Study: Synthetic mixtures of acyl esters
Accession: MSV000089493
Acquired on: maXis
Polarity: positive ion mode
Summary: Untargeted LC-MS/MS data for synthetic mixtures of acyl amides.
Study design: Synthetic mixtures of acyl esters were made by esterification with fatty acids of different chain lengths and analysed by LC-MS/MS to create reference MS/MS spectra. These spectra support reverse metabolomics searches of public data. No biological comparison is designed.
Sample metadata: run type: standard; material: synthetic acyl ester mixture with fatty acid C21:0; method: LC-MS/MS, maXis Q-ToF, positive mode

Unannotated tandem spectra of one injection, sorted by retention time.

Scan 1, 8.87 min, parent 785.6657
303.2285 4; 473.3585 21; 474.3627 5; 615.5338 19; 616.5438 7; 782.5285 5; 785.6654 100

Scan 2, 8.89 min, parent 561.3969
559.3738 8; 561.3956 100

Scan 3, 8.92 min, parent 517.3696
459.3418 5; 515.3567 17; 515.4028 4; 517.3697 100

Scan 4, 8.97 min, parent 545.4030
543.4037 5; 545.4026 100

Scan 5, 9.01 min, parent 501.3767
197.0787 5; 209.0795 7; 501.3753 100

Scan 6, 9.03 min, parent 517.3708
515.3443 11; 517.3717 100

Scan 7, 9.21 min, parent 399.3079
397.2156 5; 399.3078 100

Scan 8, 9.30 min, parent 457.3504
209.0762 6; 457.3492 100

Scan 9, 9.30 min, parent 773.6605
195.0965 3; 461.3593 15; 462.3636 5; 617.5510 11; 618.5486 4; 771.6440 21; 773.6621 100

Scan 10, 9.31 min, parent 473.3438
471.3153 5; 473.3455 100

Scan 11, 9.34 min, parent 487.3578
486.3462 3; 487.3597 100

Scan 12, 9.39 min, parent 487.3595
305.1539 4; 485.3446 4; 487.3588 100

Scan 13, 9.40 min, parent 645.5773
378.3372 18; 643.4406 5; 645.5789 100

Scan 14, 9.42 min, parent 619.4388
163.1448 6; 167.1436 6; 219.2097 7; 277.2849 9; 295.2964 7; 313.3077 8; 539.9952 6; 619.4362 100

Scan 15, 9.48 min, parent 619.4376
237.2238 4; 295.2971 12; 313.3025 5; 539.9980 5; 617.4234 7; 619.4385 100

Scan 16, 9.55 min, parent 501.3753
251.1230 6; 499.3598 8; 501.3765 100

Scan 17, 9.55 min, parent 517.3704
179.0652 5; 237.1122 5; 515.3506 6; 517.3665 100

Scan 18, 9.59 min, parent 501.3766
501.2603 4; 501.3737 100

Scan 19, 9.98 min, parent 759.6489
757.6049 5; 759.6461 100

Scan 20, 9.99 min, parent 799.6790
197.0750 5; 487.3781 16; 488.3776 9; 615.5372 8; 616.5372 11; 799.6783 100

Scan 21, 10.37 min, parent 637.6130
149.1314 29; 150.1343 5; 151.1482 4; 153.1244 22; 157.1183 13; 163.1476 18; 164.1495 4; 165.1609 6; 167.1426 30; 171.1388 8; 177.1627 20; 181.0829 5; 181.1567 17; 185.1512 22; 191.1771 10; 195.1735 25; 199.1669 16; 199.2046 6; 205.1926 7; 209.1876 11; 213.1849 6; 223.2047 10; 223.2438 11; 227.2015 7; 241.2173 4; 247.2396 94; 248.2438 20; 265.2513 100; 266.2556 30; 283.2621 48; 284.2662 10; 313.3101 23; 634.4612 11; 635.4326 7

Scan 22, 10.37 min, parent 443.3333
441.3127 5; 443.3334 100

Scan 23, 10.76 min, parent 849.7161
846.6307 6; 847.1229 7; 849.7175 100

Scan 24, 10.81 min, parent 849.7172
849.7145 100

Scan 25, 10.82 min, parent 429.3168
197.0779 6; 427.3186 5; 429.3178 100

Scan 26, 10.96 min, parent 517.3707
515.3608 9; 517.3708 100

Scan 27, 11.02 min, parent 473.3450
472.3228 4; 473.3438 100

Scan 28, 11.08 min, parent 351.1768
158.9601 5; 186.9880 4; 188.9850 4; 204.0176 4; 227.0357 10; 228.0190 19; 229.0189 15; 230.0162 8; 230.1409 5; 231.0136 10; 245.0447 6; 246.0559 4; 247.0439 9; 251.0331 6; 268.0612 100; 269.0645 19; 270.0596 48; 271.0643 11; 309.0894 4; 349.1801 5

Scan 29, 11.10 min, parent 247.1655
148.0851 100; 149.0881 12; 165.1105 22; 167.9919 7; 189.1135 8
